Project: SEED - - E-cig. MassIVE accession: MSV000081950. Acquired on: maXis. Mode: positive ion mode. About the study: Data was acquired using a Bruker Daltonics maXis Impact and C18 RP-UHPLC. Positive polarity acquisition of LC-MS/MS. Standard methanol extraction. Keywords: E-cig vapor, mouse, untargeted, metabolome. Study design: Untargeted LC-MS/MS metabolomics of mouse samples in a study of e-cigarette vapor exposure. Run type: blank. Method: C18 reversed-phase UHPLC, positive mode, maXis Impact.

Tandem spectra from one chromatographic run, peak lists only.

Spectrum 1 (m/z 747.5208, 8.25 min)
**above 25% of base peak** 577.514; 575.505; 195.002; 184.073
**5-25%** 745.491; 578.521; 576.506; 552.504; 551.503; 337.274; 313.275; 263.234; 239.237; 185.076

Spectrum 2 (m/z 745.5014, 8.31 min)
**above 25% of base peak** 577.519; 575.502; 195.002; 184.073
**5-25%** 745.495; 578.524; 576.506; 551.510; 266.261; 185.078; 123.118
**below 5%** 560.470

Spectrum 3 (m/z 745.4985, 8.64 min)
**above 25% of base peak** 577.522; 575.503; 195.002; 184.073
**5-25%** 745.501; 576.509; 552.505; 551.500; 239.235; 185.075
**below 5%** 578.526; 313.279; 263.235; 146.981

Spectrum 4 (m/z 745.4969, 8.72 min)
**above 25% of base peak** 195.003; 184.072
**5-25%** 745.497; 577.518; 576.506; 575.506; 551.504; 185.074
**below 5%** 552.515; 313.275; 263.240; 239.236; 146.981; 124.998

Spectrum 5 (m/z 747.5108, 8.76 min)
**above 25% of base peak** 577.520; 575.507; 195.003; 184.072
**5-25%** 745.500; 578.524; 576.505; 551.505; 185.077
**below 5%** 579.526; 573.478; 552.507; 313.274; 239.231

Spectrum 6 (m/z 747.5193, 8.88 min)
**above 25% of base peak** 577.521; 195.002; 184.072
**5-25%** 745.507; 578.523; 576.505; 575.502; 551.503; 239.235
**below 5%** 573.487; 552.502; 313.277; 263.238; 185.077

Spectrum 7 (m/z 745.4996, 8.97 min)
**above 25% of base peak** 577.520; 195.002; 184.073
**5-25%** 745.496; 576.515; 575.504; 551.502; 185.074
**below 5%** 592.510; 578.522; 146.979; 125.000

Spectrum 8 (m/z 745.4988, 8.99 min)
**above 25% of base peak** 577.518; 575.502; 195.002; 184.073
**5-25%** 745.500; 576.507; 551.504; 239.232; 185.079
**below 5%** 578.517; 552.506; 313.272; 196.006; 146.976

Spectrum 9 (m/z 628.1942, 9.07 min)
**above 25% of base peak** 356.070; 355.070; 299.062; 285.009; 223.063
**5-25%** 429.088; 371.101; 360.029; 359.026; 357.067; 281.052; 266.998; 225.042; 224.064

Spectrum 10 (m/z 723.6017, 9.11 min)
**above 25% of base peak** 723.600; 551.504; 184.073
**5-25%** 721.560; 720.578; 552.504; 314.279; 313.276; 239.235; 186.078; 185.076
**below 5%** 685.434

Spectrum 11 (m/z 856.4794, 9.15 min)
**above 25% of base peak** 856.479; 305.980
**5-25%** 306.980; 303.987
**below 5%** 854.483; 602.247; 552.505; 551.508; 307.985; 283.023

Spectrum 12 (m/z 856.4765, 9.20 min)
**above 25% of base peak** 856.471; 305.980
**5-25%** 551.502; 306.980; 303.984
**below 5%** 854.488; 307.980; 104.108

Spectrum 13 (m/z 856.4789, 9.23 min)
**above 25% of base peak** 856.477; 305.980
**5-25%** 307.984; 306.980
**below 5%** 854.478; 602.234; 552.504; 551.501; 303.981; 104.107

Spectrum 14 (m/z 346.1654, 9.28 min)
**above 25% of base peak** 167.993
**5-25%** 346.167; 234.039; 208.024; 169.988; 168.998; 166.986; 137.132; 123.116; 109.101; 95.087
**below 5%** 136.020; 110.104; 83.085

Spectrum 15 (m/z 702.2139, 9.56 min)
**above 25% of base peak** 429.088; 371.101; 359.030; 356.071; 355.069; 299.060; 285.009; 223.062
**5-25%** 357.065; 341.018; 281.049; 225.044; 184.072; 149.042

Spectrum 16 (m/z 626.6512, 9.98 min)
**above 25% of base peak** 624.035; 623.031
**5-25%** 625.038; 560.022; 559.021; 542.014; 541.007; 478.989
**below 5%** 622.030; 539.999; 477.997; 475.993; 456.993; 190.900

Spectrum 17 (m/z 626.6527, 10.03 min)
**above 25% of base peak** 624.034; 623.032
**5-25%** 625.039; 622.024; 559.016; 541.008; 477.993; 393.968; 190.902
**below 5%** 542.009; 539.999; 479.995; 476.991; 394.973

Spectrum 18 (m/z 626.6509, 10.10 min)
**above 25% of base peak** 624.033; 623.031
**5-25%** 625.037; 622.027; 559.019; 542.015; 541.009; 540.007; 478.988; 477.991; 190.901
**below 5%** 415.969; 393.966; 331.954

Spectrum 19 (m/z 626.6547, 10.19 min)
**above 25% of base peak** 624.033; 623.032
**5-25%** 625.039; 622.028; 542.014; 541.008; 478.992; 190.902
**below 5%** 560.026; 559.019; 456.991; 415.972; 331.955; 289.943

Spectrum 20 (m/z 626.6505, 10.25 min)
**above 25% of base peak** 624.034; 623.031
**5-25%** 625.033; 622.029; 559.021; 542.007; 541.008; 190.903
**below 5%** 479.995; 477.999; 475.988; 415.977; 393.973; 353.960

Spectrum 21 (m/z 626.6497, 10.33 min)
**above 25% of base peak** 624.034; 623.031
**5-25%** 625.035; 559.017; 542.010; 541.010; 478.990; 476.997; 456.984; 190.899
**below 5%** 622.027; 540.004; 477.993; 393.973

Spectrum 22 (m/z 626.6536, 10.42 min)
**above 25% of base peak** 624.034; 623.032
**5-25%** 625.036; 622.029; 559.027; 542.006; 541.010; 540.006; 477.985; 190.903
**below 5%** 560.020; 476.998; 456.993; 394.977

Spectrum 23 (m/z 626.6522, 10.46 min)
**above 25% of base peak** 624.034; 623.031
**5-25%** 625.039; 622.022; 542.011; 541.009; 190.900
**below 5%** 560.020; 559.021; 540.007; 479.990; 478.986; 415.977; 351.962

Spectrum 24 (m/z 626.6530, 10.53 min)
**above 25% of base peak** 624.033; 623.033
**5-25%** 625.037; 542.007; 541.013; 478.995; 190.901
**below 5%** 622.030; 559.023; 540.002; 477.987; 456.993; 413.978; 393.970

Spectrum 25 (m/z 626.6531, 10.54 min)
**above 25% of base peak** 624.034; 623.035
**5-25%** 625.035; 559.022; 542.013; 541.009; 393.970; 190.901
**below 5%** 622.030; 540.002; 478.985; 476.999; 394.967; 331.950
